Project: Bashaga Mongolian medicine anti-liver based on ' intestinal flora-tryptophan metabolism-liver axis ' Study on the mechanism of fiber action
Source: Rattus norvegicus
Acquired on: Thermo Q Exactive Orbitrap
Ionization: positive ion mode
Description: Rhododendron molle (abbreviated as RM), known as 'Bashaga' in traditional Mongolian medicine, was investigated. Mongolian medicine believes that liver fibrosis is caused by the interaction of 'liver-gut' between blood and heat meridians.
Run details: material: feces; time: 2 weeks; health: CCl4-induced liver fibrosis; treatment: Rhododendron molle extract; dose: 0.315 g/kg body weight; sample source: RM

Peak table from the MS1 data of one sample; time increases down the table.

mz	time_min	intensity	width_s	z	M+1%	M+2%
112.112	1.29	3.5e5	21	-	-	-
218.150	1.29	3.3e5	19	-	-	-
175.144	1.29	3.1e5	13	-	-	-
182.093	1.33	2.3e6	13	1	10	-
170.092	1.33	2.2e6	13	1	6	-
241.166	1.33	1.6e6	9	-	-	-
156.077	1.33	1.3e6	13	-	-	-
171.149	1.33	1.2e6	13	1	11	-
309.165	1.33	5.6e5	17	-	-	-
122.081	1.33	3.6e5	9	-	-	-
110.072	1.33	3.6e5	17	-	-	-
203.139	1.33	3.5e5	13	-	-	-
156.150	1.33	3.2e5	7	-	-	-
290.207	1.33	3.0e5	9	-	-	-
167.118	1.33	2.5e5	9	-	-	-
244.166	1.33	2.4e5	32	-	-	-
136.097	1.37	7.1e5	15	-	-	-
269.161	1.37	7.0e5	15	-	-	-
274.140	1.37	4.2e5	13	-	-	-
288.119	1.37	3.3e5	15	-	-	-
187.144	1.40	2.0e6	13	-	-	-
106.050	1.40	1.0e6	11	-	-	-
392.166	1.40	8.9e5	15	-	-	-
106.087	1.40	3.6e5	9	-	-	-
272.124	1.40	3.3e5	15	-	-	-
191.139	1.40	1.9e5	13	-	-	-
205.155	1.44	1.7e6	11	-	-	-
193.118	1.44	1.7e6	9	-	-	-
262.049	1.44	1.7e6	11	-	-	-
291.155	1.44	1.5e6	13	-	-	-
189.135	1.44	1.1e6	11	-	-	-
134.045	1.44	7.1e5	11	-	-	-
210.124	1.44	5.7e5	15	-	-	-
266.123	1.44	5.0e5	19	-	-	-
166.107	1.44	4.8e5	13	-	-	-
126.022	1.44	4.7e5	9	-	-	-
286.176	1.44	4.2e5	11	-	-	-
189.980	1.44	4.1e5	11	-	-	-
261.144	1.44	3.9e5	13	-	-	-
357.132	1.44	3.9e5	11	-	-	-
280.166	1.44	3.9e5	11	-	-	-
134.118	1.44	3.8e5	9	-	-	-
219.134	1.44	3.7e5	13	-	-	-
269.124	1.44	3.7e5	13	-	-	-
115.964	1.44	3.2e5	35	-	-	-
194.139	1.44	2.7e5	15	-	-	-
168.150	1.44	2.5e5	11	-	-	-
232.108	1.44	2.4e5	11	-	-	-
276.156	1.44	2.3e5	6	-	-	-
141.953	1.44	2.2e5	24	-	-	-
206.102	1.47	2.5e6	13	1	8	-
134.060	1.47	2.0e6	9	-	-	-
149.940	1.47	1.9e6	9	-	-	-
118.086	1.47	1.7e6	6	-	-	-
451.030	1.47	1.5e6	6	-	-	-
258.110	1.47	1.3e6	9	-	-	-
272.963	1.47	1.2e6	6	-	-	-
381.079	1.47	1.1e6	15	-	-	-
289.151	1.47	1.1e6	9	-	-	-
249.045	1.47	1.0e6	9	-	-	-
192.123	1.47	1.0e6	11	-	-	-
303.155	1.47	9.2e5	9	-	-	-
382.043	1.47	9.1e5	6	-	-	-
333.165	1.47	8.9e5	9	-	-	-
198.097	1.47	8.9e5	8	-	-	-
305.124	1.47	8.7e5	13	-	-	-
247.165	1.47	8.6e5	9	-	-	-
218.102	1.47	8.6e5	21	-	-	-
133.927	1.47	8.5e5	9	-	-	-
288.155	1.47	8.4e5	9	-	-	-
180.087	1.47	8.4e5	13	-	-	-
194.102	1.47	7.9e5	11	-	-	-
147.076	1.47	7.4e5	11	-	-	-
204.098	1.47	7.2e5	11	-	-	-
196.108	1.47	7.2e5	9	-	-	-
151.937	1.47	6.9e5	9	-	-	-
172.956	1.47	6.9e5	9	-	-	-
219.170	1.47	6.7e5	9	-	-	-
224.113	1.47	6.7e5	11	-	-	-
233.982	1.47	6.6e5	8	-	-	-
185.140	1.47	6.0e5	6	-	-	-
302.134	1.47	5.3e5	13	-	-	-
210.043	1.47	5.2e5	9	-	-	-
200.176	1.47	5.1e5	15	-	-	-
247.985	1.47	5.0e5	8	-	-	-
277.139	1.47	4.9e5	21	-	-	-
262.140	1.47	4.7e5	11	-	-	-
151.087	1.47	4.6e5	11	-	-	-
265.023	1.47	4.4e5	9	-	-	-
188.067	1.47	4.3e5	13	-	-	-
124.076	1.47	4.2e5	9	-	-	-
196.064	1.47	4.1e5	11	-	-	-
344.145	1.47	3.9e5	8	-	-	-
308.134	1.47	3.7e5	21	-	-	-
383.123	1.47	3.7e5	11	-	-	-
297.986	1.47	3.4e5	8	-	-	-
215.972	1.47	3.3e5	8	-	-	-
254.113	1.47	3.3e5	8	-	-	-
260.197	1.47	3.1e5	11	-	-	-
131.082	1.47	3.1e5	9	-	-	-
131.034	1.47	3.0e5	8	-	-	-
240.098	1.47	2.9e5	28	-	-	-
314.134	1.47	2.9e5	24	-	-	-
259.129	1.47	2.7e5	24	-	-	-
138.512	1.47	2.5e5	13	-	-	-
167.082	1.47	2.3e5	9	-	-	-
298.140	1.47	2.2e5	21	-	-	-
214.119	1.47	2.2e5	9	-	-	-
239.114	1.47	2.2e5	9	-	-	-
197.961	1.47	2.1e5	13	-	-	-
212.139	1.47	2.0e5	11	-	-	-
263.087	1.47	1.9e5	6	-	-	-
234.990	1.51	1.4e6	13	-	-	-
115.087	1.51	1.4e6	13	-	-	-
113.071	1.51	1.4e6	11	-	-	-
157.061	1.51	1.1e6	21	-	-	-
134.081	1.51	9.8e5	17	-	-	-
132.113	1.51	9.7e5	6	-	-	-
146.081	1.51	8.2e5	21	-	-	-
330.118	1.51	7.8e5	9	-	-	-
275.160	1.51	7.1e5	15	-	-	-
220.974	1.51	6.3e5	13	-	-	-
130.061	1.51	6.2e5	11	-	-	-
279.000	1.51	6.0e5	11	-	-	-
262.985	1.51	6.0e5	11	-	-	-
253.000	1.51	5.8e5	11	-	-	-
236.113	1.51	5.4e5	17	-	-	-
127.039	1.51	5.2e5	24	-	-	-
198.969	1.51	4.8e5	24	-	-	-
316.103	1.51	4.6e5	11	-	-	-
294.003	1.51	4.5e5	13	-	-	-
114.055	1.51	4.2e5	15	-	-	-
216.979	1.51	3.8e5	21	-	-	-
141.066	1.51	3.2e5	13	-	-	-
205.118	1.51	3.2e5	26	-	-	-
130.098	1.51	3.1e5	13	-	-	-
224.600	1.51	3.1e5	9	-	-	-
230.102	1.51	2.8e5	11	-	-	-
326.182	1.51	2.7e5	9	-	-	-
177.100	1.51	2.5e5	9	-	-	-
292.114	1.51	2.4e5	11	-	-	-
234.108	1.51	2.3e5	17	-	-	-
120.102	1.51	2.3e5	9	-	-	-
233.149	1.51	2.3e5	9	-	-	-
158.093	1.51	2.0e5	13	-	-	-
208.118	1.54	1.2e6	17	-	-	-
166.053	1.54	9.4e5	11	-	-	-
206.139	1.54	9.0e5	13	-	-	-
286.140	1.54	7.0e5	17	-	-	-
421.019	1.54	6.3e5	9	-	-	-
132.066	1.54	6.1e5	17	-	-	-
245.077	1.54	4.0e5	13	-	-	-
113.035	1.54	3.8e5	19	-	-	-
236.149	1.54	3.1e5	22	-	-	-
238.128	1.54	2.6e5	15	-	-	-
172.974	1.54	2.4e5	13	-	-	-
141.964	1.54	2.1e5	13	-	-	-
144.048	1.58	2.5e6	13	-	-	-
265.000	1.58	2.4e6	13	-	-	-
246.181	1.58	1.3e6	13	-	-	-
222.990	1.58	1.3e6	11	-	-	-
240.956	1.58	1.1e6	11	-	-	-
175.108	1.58	1.0e6	19	-	-	-
263.993	1.58	1.0e6	13	-	-	-
295.011	1.58	1.0e6	43	-	-	-
176.128	1.58	1.0e6	11	-	-	-
150.113	1.58	9.2e5	11	-	-	-
174.076	1.58	7.1e5	19	-	-	-
325.021	1.58	5.5e5	11	-	-	-
167.974	1.58	3.9e5	19	-	-	-
203.972	1.58	3.7e5	15	-	-	-
358.161	1.58	3.3e5	13	-	-	-
242.953	1.58	3.3e5	11	-	-	-
185.039	1.58	3.0e5	9	-	-	-
270.100	1.58	2.9e5	9	-	-	-
177.087	1.58	2.8e5	17	-	-	-
291.137	1.58	2.5e5	17	-	-	-
190.964	1.58	2.4e5	11	-	-	-
294.975	1.58	2.3e5	9	-	-	-
185.961	1.58	2.1e5	13	-	-	-
173.961	1.58	2.1e5	9	-	-	-
114.948	1.58	2.0e5	17	-	-	-
178.107	1.62	2.4e6	15	-	-	-
164.985	1.62	2.2e6	9	-	-	-
186.969	1.62	2.2e6	13	-	-	-
173.042	1.62	1.7e6	9	-	-	-
206.995	1.62	1.5e6	13	-	-	-
174.022	1.62	1.3e6	9	-	-	-
132.958	1.62	1.3e6	17	-	-	-
178.020	1.62	1.1e6	11	-	-	-
355.032	1.62	1.1e6	11	-	-	-
248.989	1.62	9.9e5	13	-	-	-
204.979	1.62	9.4e5	13	-	-	-
144.958	1.62	8.7e5	13	-	-	-
216.123	1.62	7.2e5	19	-	-	-
250.128	1.62	6.9e5	28	-	-	-
118.123	1.62	6.6e5	11	-	-	-
133.060	1.62	6.4e5	15	-	-	-
219.035	1.62	6.2e5	13	-	-	-
115.039	1.62	5.6e5	13	-	-	-
